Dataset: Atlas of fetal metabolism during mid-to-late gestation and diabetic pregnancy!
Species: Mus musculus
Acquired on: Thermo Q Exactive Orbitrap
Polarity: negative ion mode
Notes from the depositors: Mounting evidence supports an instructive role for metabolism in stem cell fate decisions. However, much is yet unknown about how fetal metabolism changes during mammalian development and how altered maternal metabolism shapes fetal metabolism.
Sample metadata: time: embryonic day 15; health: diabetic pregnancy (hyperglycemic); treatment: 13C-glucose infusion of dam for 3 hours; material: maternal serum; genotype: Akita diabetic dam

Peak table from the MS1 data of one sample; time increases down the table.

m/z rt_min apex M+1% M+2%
166.981 16.71 2.5e5 - -
462.866 16.71 2.2e5 - -
142.981 16.71 2.2e5 - -
294.916 16.71 1.6e5 - -
438.863 16.71 1.2e5 - -
131.966 16.71 1.2e5 - -
205.006 16.71 1.0e5 - -
139.992 16.71 9.8e4 - -
143.990 16.71 8.4e4 - -
144.992 16.71 8.2e4 - -
166.985 16.71 7.8e4 - -
83.724 16.71 7.3e4 - -
302.889 16.76 4.0e5 - -
620.781 16.76 3.5e5 - -
946.660 16.76 3.2e5 - -
461.835 16.76 3.1e5 - -
228.972 16.76 2.8e5 - -
100.987 16.76 2.7e5 - -
100.980 16.76 2.7e5 - -
567.799 16.76 2.4e5 - -
668.760 16.76 2.4e5 - -
122.947 16.76 2.3e5 - -
122.984 16.76 2.3e5 - -
356.373 16.76 2.2e5 - -
188.973 16.76 2.2e5 - -
188.902 16.76 2.1e5 - -
141.980 16.76 2.1e5 - -
409.354 16.76 2.0e5 - -
673.762 16.76 1.7e5 - -
162.903 16.76 1.7e5 - -
100.970 16.76 1.6e5 - -
184.899 16.76 1.6e5 - -
100.998 16.76 1.6e5 - -
294.962 16.76 1.3e5 - -
693.759 16.76 1.3e5 - -
144.955 16.76 8.9e4 - -
84.989 16.76 8.1e4 - -
144.927 16.76 7.9e4 - -
180.925 16.76 6.9e4 - -
99.005 16.76 6.4e4 - -
182.998 16.76 5.0e4 - -
856.669 16.82 3.6e5 - -
188.968 16.82 3.4e5 - -
100.996 16.82 2.9e5 - -
458.830 16.82 2.5e5 - -
524.803 16.82 1.6e5 - -
309.892 16.82 1.1e5 - -
253.905 16.87 4.1e5 - -
204.880 16.87 3.1e5 - -
359.869 16.87 2.9e5 - -
138.922 16.87 2.7e5 - -
474.804 16.87 2.6e5 - -
204.833 16.87 2.1e5 - -
269.900 16.87 1.9e5 - -
350.893 16.87 1.2e5 - -
266.913 16.92 4.9e5 - -
472.831 16.92 3.6e5 - -
676.689 16.92 2.7e5 - -
138.956 16.92 2.5e5 - -
309.871 16.92 2.1e5 - -
138.896 16.92 2.1e5 - -
116.953 16.92 2.0e5 - -
138.945 16.92 1.8e5 - -
181.946 16.92 1.6e5 - -
182.955 16.92 1.5e5 - -
220.919 16.92 1.3e5 - -
182.864 16.92 1.1e5 - -
216.929 16.92 1.0e5 - -
199.955 16.92 8.3e4 - -
282.902 16.92 6.5e4 - -
269.879 16.98 4.7e5 - -
504.753 16.98 4.5e5 - -
466.759 16.98 4.3e5 - -
244.930 16.98 4.2e5 - -
586.699 16.98 4.1e5 - -
488.806 16.98 3.7e5 - -
360.834 16.98 3.5e5 - -
406.822 16.98 3.3e5 - -
366.867 16.98 3.1e5 - -
203.907 16.98 3.0e5 - -
158.948 16.98 2.9e5 - -
204.946 16.98 2.8e5 - -
526.761 16.98 2.7e5 - -
220.923 16.98 2.3e5 - -
204.988 16.98 2.3e5 - -
428.803 16.98 2.0e5 - -
100.975 16.98 2.0e5 - -
550.741 16.98 1.7e5 - -
325.845 16.98 1.3e5 - -
163.935 16.98 1.3e5 - -
72.975 16.98 1.2e5 - -
180.950 16.98 9.4e4 - -
112.960 16.98 8.1e4 - -
346.820 16.98 7.1e4 - -
564.717 17.03 4.7e5 - -
504.780 17.03 4.5e5 - -
400.788 17.03 4.3e5 - -
285.853 17.03 3.3e5 - -
482.733 17.03 3.3e5 - -
444.777 17.03 3.0e5 - -
138.983 17.03 2.9e5 - -
116.953 17.03 2.9e5 - -
602.673 17.03 2.8e5 - -
542.735 17.03 2.6e5 - -
520.727 17.03 2.4e5 - -
116.961 17.03 1.9e5 - -
194.906 17.03 1.9e5 - -
161.001 17.03 1.9e5 - -
566.715 17.03 1.8e5 - -
642.691 17.03 1.8e5 - -
138.934 17.03 1.7e5 - -
626.717 17.03 1.6e5 - -
506.778 17.03 1.6e5 - -
664.673 17.03 1.5e5 - -
224.882 17.03 1.4e5 - -
582.689 17.03 1.4e5 - -
160.940 17.03 1.3e5 - -
702.629 17.03 1.1e5 - -
604.670 17.03 1.1e5 - -
183.029 17.03 1.1e5 - -
280.849 17.03 1.1e5 - -
159.964 17.03 1.0e5 - -
362.794 17.03 1.0e5 - -
240.895 17.03 1.0e5 - -
198.894 17.03 9.9e4 - -
544.733 17.03 8.6e4 - -
116.948 17.03 8.3e4 - -
116.945 17.09 4.7e5 - -
520.753 17.09 4.5e5 - -
116.973 17.09 4.4e5 - -
115.974 17.09 3.7e5 - -
242.894 17.09 3.1e5 - -
580.691 17.09 3.0e5 - -
116.962 17.09 3.0e5 - -
460.752 17.09 2.8e5 - -
498.707 17.09 2.5e5 - -
558.709 17.09 2.4e5 - -
98.947 17.09 2.3e5 - -
376.808 17.09 2.2e5 - -
97.982 17.09 2.1e5 - -
220.974 17.09 2.0e5 - -
620.709 17.09 1.8e5 - -
160.926 17.09 1.7e5 - -
198.977 17.09 1.6e5 - -
160.971 17.09 1.5e5 - -
198.874 17.09 1.5e5 - -
536.702 17.09 1.5e5 - -
236.821 17.09 1.4e5 - -
116.963 17.09 1.3e5 - -
198.936 17.09 1.3e5 - -
680.647 17.09 1.3e5 - -
384.840 17.09 1.2e5 - -
154.964 17.09 1.2e5 - -
116.975 17.09 1.2e5 - -
618.646 17.09 1.2e5 - -
154.893 17.09 1.1e5 - -
138.898 17.09 1.1e5 - -
598.663 17.09 9.8e4 - -
116.965 17.09 9.6e4 - -
160.953 17.09 8.7e4 - -
202.900 17.09 8.2e4 - -
341.819 17.09 8.1e4 - -
154.920 17.09 7.9e4 - -
482.797 17.09 7.9e4 - -
644.689 17.09 7.7e4 - -
182.909 17.09 6.7e4 - -
324.838 17.09 6.5e4 - -
720.665 17.09 6.1e4 - -
552.675 17.09 5.9e4 - -
160.957 17.09 5.8e4 - -
500.706 17.09 5.3e4 - -
236.876 17.09 4.7e4 - -
74.972 17.09 4.4e4 - -
496.709 17.14 4.7e5 - -
376.769 17.14 3.8e5 - -
177.930 17.14 3.8e5 - -
262.903 17.14 3.0e5 - -
256.869 17.14 2.8e5 - -
416.762 17.14 2.7e5 - -
141.972 17.14 2.5e5 - -
360.860 17.14 2.4e5 - -
240.856 17.14 2.4e5 - -
596.665 17.14 2.1e5 - -
522.751 17.14 1.7e5 - -
476.725 17.14 1.7e5 - -
498.772 17.14 1.4e5 - -
538.725 17.14 1.4e5 - -
658.665 17.14 1.4e5 - -
174.922 17.14 1.3e5 - -
340.812 17.14 1.2e5 - -
392.782 17.14 8.8e4 - -
660.663 17.14 8.6e4 - -
696.621 17.14 8.2e4 - -
598.728 17.14 7.7e4 - -
440.767 17.14 7.4e4 - -
622.707 17.14 7.2e4 - -
197.920 17.14 6.3e4 - -
179.909 17.14 6.1e4 - -
130.974 17.14 6.0e4 - -
378.768 17.14 5.5e4 - -
385.808 17.14 5.4e4 - -
210.880 17.14 5.3e4 - -
219.881 17.14 4.9e4 - -
636.618 17.14 4.5e4 - -
357.793 17.14 4.5e4 - -
302.856 17.14 4.1e4 - -
418.760 17.14 3.5e4 - -
474.727 17.20 3.7e5 - -
536.727 17.20 3.2e5 - -
116.954 17.20 3.0e5 - -
400.814 17.20 2.6e5 - -
430.737 17.20 2.2e5 - -
160.969 17.20 1.8e5 - -
512.682 17.20 1.7e5 - -
301.827 17.20 1.6e5 - -
72.975 17.20 1.6e5 - -
198.933 17.20 1.5e5 - -
236.901 17.20 1.4e5 - -
160.893 17.20 1.4e5 - -
636.683 17.20 1.4e5 - -
72.951 17.20 1.3e5 - -
160.941 17.20 1.3e5 - -
116.966 17.20 1.3e5 - -
116.940 17.20 1.3e5 - -
154.935 17.20 1.2e5 - -
198.894 17.20 1.1e5 - -
236.762 17.20 1.1e5 - -
154.862 17.20 1.0e5 - -
72.963 17.20 9.5e4 - -
182.991 17.20 9.3e4 - -
159.005 17.20 9.1e4 - -
432.735 17.20 9.0e4 - -
514.680 17.20 8.9e4 - -
154.909 17.20 8.8e4 - -
198.896 17.20 8.4e4 - -
154.908 17.20 7.9e4 - -
154.920 17.20 7.8e4 - -
100.963 17.20 7.7e4 - -
296.822 17.20 7.5e4 - -
196.924 17.20 7.5e4 - -
179.928 17.20 6.9e4 - -
500.770 17.20 6.8e4 - -
576.681 17.20 6.6e4 50 -
638.682 17.20 6.4e4 - -
303.825 17.20 6.0e4 - -
612.639 17.20 5.7e4 - -
401.782 17.20 5.6e4 - -
114.979 17.20 5.6e4 - -
314.850 17.20 5.4e4 - -
614.636 17.20 5.4e4 - -
362.858 17.20 5.3e4 - -
97.963 17.20 4.2e4 - -
780.602 17.20 4.1e4 - -
796.576 17.20 3.4e4 - -
194.935 17.20 3.4e4 - -
94.991 17.25 4.0e5 11 -
116.992 17.25 3.1e5 - -
160.895 17.25 1.2e5 - -
72.952 17.25 1.2e5 - -
232.904 17.25 1.1e5 - -
574.683 17.25 1.0e5 - -
161.003 17.25 1.0e5 - -
72.985 17.25 9.2e4 - -
182.896 17.25 8.9e4 - -
674.639 17.25 8.8e4 - -
198.980 17.25 8.5e4 - -
236.959 17.25 7.8e4 - -
182.969 17.25 6.6e4 - -
116.976 17.25 6.3e4 - -
634.620 17.25 6.0e4 - -
202.916 17.25 5.5e4 - -
266.009 17.25 4.7e4 - -
712.594 17.25 4.5e4 - -
134.924 17.25 4.0e4 - -
156.938 17.25 3.4e4 - -
116.925 17.31 3.6e5 - -
194.948 17.31 9.9e4 - -
676.637 17.31 5.7e4 39 -
736.639 17.31 4.1e4 - -
734.576 17.31 3.6e4 - -
182.971 17.37 7.8e4 - -
72.976 17.37 6.3e4 - -
516.718 17.37 3.3e4 - -
714.593 17.37 2.8e4 - -
616.674 17.37 2.7e4 - -
617.673 17.37 2.3e4 - -
94.954 17.37 1.9e4 - -
874.485 17.37 1.9e4 - -
184.989 17.37 1.8e4 - -
182.954 17.42 7.7e4 - -
94.969 17.42 1.9e4 - -
125.958 17.48 1.6e4 - -
102.026 17.54 1.1e4 - -
602.672 17.60 2.6e4 - -
370.803 17.60 1.5e4 - -
464.761 17.66 9.4e4 - -
380.821 17.66 2.7e4 - -
548.744 17.66 2.6e4 - -
504.780 17.66 2.5e4 - -
586.699 17.66 2.1e4 - -
161.943 17.66 1.7e4 - -
117.953 17.66 1.7e4 - -
360.835 17.66 1.6e4 - -
382.816 17.72 9.7e4 - -
404.824 17.72 5.3e4 - -
384.814 17.72 2.8e4 - -
504.754 17.72 2.0e4 - -
156.907 17.72 1.8e4 - -
570.724 17.72 1.6e4 - -
266.892 17.72 1.4e4 - -
306.866 17.72 1.4e4 - -
354.829 17.72 1.3e4 - -
269.879 17.72 1.2e4 - -
326.850 17.78 2.0e5 - -
304.868 17.78 9.9e4 - -
448.788 17.78 8.7e4 - -
388.850 17.78 3.0e4 - -
328.848 17.78 2.7e4 - -
256.863 17.78 2.1e4 - -
364.847 17.78 2.0e4 - -
94.969 17.78 1.8e4 - -
278.877 17.78 1.8e4 - -
324.855 17.78 1.7e4 - -
488.780 17.78 1.7e4 - -
450.786 17.78 1.6e4 - -
332.865 17.78 1.4e4 - -
476.767 17.78 1.4e4 - -
398.835 17.78 1.3e4 - -
296.855 17.78 1.3e4 - -
366.842 17.84 9.1e4 - -
216.930 17.84 5.8e4 - -
210.925 17.84 4.9e4 - -
410.832 17.84 1.6e4 - -
472.806 17.84 1.6e4 - -
458.801 17.84 1.5e4 - -
480.782 17.84 1.5e4 - -
344.848 17.84 1.5e4 - -
348.871 17.84 1.4e4 - -
368.840 17.84 1.2e4 - -
532.771 17.84 1.2e4 - -
146.985 17.84 1.2e4 - -
244.905 17.90 3.1e5 3 8
432.814 17.90 5.7e4 - -
288.895 17.90 4.9e4 - -
182.899 17.90 3.7e4 - -
282.902 17.90 3.7e4 - -
222.910 17.90 2.3e4 - -
442.828 17.90 2.0e4 - -
514.768 17.90 1.6e4 - -
470.809 17.90 1.4e4 - -
187.933 17.90 1.4e4 - -
312.874 17.90 1.3e4 - -
235.120 17.90 1.3e4 - -
388.865 17.90 1.1e4 - -
310.876 17.96 1.7e5 - -
350.869 17.96 7.6e4 - -
182.956 17.96 7.1e4 - -
270.892 17.96 4.8e4 - -
416.841 17.96 3.7e4 - -
392.833 17.96 3.2e4 - -
174.916 17.96 3.0e4 - -
250.918 17.96 2.4e4 - -
280.881 17.96 2.2e4 - -
358.846 17.96 1.7e4 - -
287.991 17.96 1.6e4 - -
492.788 17.96 1.5e4 - -
308.881 17.96 1.4e4 - -
382.862 17.96 1.3e4 - -
240.889 18.02 2.8e4 - -
327.984 18.02 2.2e4 - -
328.874 18.02 1.8e4 - -
101.979 18.02 1.7e4 - -
498.797 18.02 1.6e4 - -
94.970 18.02 1.5e4 - -
334.895 18.08 3.7e4 - -
292.874 18.08 1.8e4 - -
464.808 18.08 1.6e4 - -
352.840 18.14 1.5e4 - -
310.884 18.14 1.4e4 - -
312.914 18.20 2.9e4 - -
476.815 18.20 2.2e4 - -
393.955 18.20 1.5e4 - -
182.942 18.20 1.4e4 - -
188.938 18.26 2.9e5 - -
206.948 18.26 1.2e5 - -
294.902 18.26 6.9e4 - -
400.866 18.26 1.8e4 - -
228.931 18.32 2.0e5 - -
200.956 18.32 8.2e4 - -
162.959 18.32 6.8e4 - -
182.956 18.32 6.6e4 - -
146.964 18.32 1.2e4 - -
300.915 18.38 2.2e4 - -
342.871 18.38 1.9e4 - -
536.781 18.38 1.7e4 - -
386.845 18.38 1.3e4 - -
183.030 18.44 6.9e4 - -
184.966 18.50 1.5e5 - -
171.959 18.50 2.3e4 - -
454.834 18.50 1.6e4 - -
